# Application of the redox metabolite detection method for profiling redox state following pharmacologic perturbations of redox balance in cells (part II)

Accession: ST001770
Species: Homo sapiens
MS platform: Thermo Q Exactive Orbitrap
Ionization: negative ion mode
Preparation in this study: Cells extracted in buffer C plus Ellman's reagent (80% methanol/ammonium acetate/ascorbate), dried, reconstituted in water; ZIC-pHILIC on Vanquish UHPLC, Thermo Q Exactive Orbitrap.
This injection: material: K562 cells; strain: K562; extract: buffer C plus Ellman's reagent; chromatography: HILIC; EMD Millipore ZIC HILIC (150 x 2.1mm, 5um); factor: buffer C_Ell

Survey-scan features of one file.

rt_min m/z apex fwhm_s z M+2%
2.13 261.946 1.0e5 10 - -
2.13 102.056 9.9e4 26 - -
2.13 259.948 9.7e4 6 - -
2.13 224.039 9.4e4 4 - -
2.13 173.118 8.7e4 15 - -
2.13 895.596 8.6e4 13 - -
2.13 243.172 8.3e4 8 - -
2.13 762.514 6.3e4 11 - -
2.13 277.018 6.2e4 4 - -
2.13 313.120 5.7e4 11 - -
2.15 225.008 6.7e4 6 - -
2.15 346.051 6.3e4 6 - -
2.17 195.030 8.0e5 9 - -
2.17 295.898 4.1e5 7 - -
2.17 169.098 2.6e5 97 - -
2.17 170.028 2.3e5 11 - -
2.17 155.000 2.1e5 13 - -
2.17 517.989 1.4e5 11 - -
2.17 196.008 1.3e5 11 - -
2.17 297.896 1.2e5 6 - -
2.17 228.161 8.6e4 6 - -
2.17 515.288 7.5e4 9 - -
2.17 277.145 6.6e4 13 - -
2.17 182.010 6.4e4 11 - -
2.17 378.242 5.9e4 9 - -
2.17 514.674 5.6e4 11 1 -
2.17 513.994 5.6e4 9 - -
2.19 260.493 9.5e4 9 - -
2.20 129.093 9.5e5 9 - -
2.20 171.103 6.5e5 19 - -
2.20 268.065 4.5e5 7 1 -
2.20 254.698 4.2e5 12 3 -
2.20 291.921 3.6e5 5 - -
2.20 289.923 2.5e5 5 - -
2.20 805.584 1.4e5 24 - -
2.20 238.067 1.3e5 7 - -
2.20 349.087 1.3e5 9 - -
2.20 231.124 1.1e5 5 - -
2.20 248.093 1.0e5 4 - -
2.20 701.537 1.0e5 26 - -
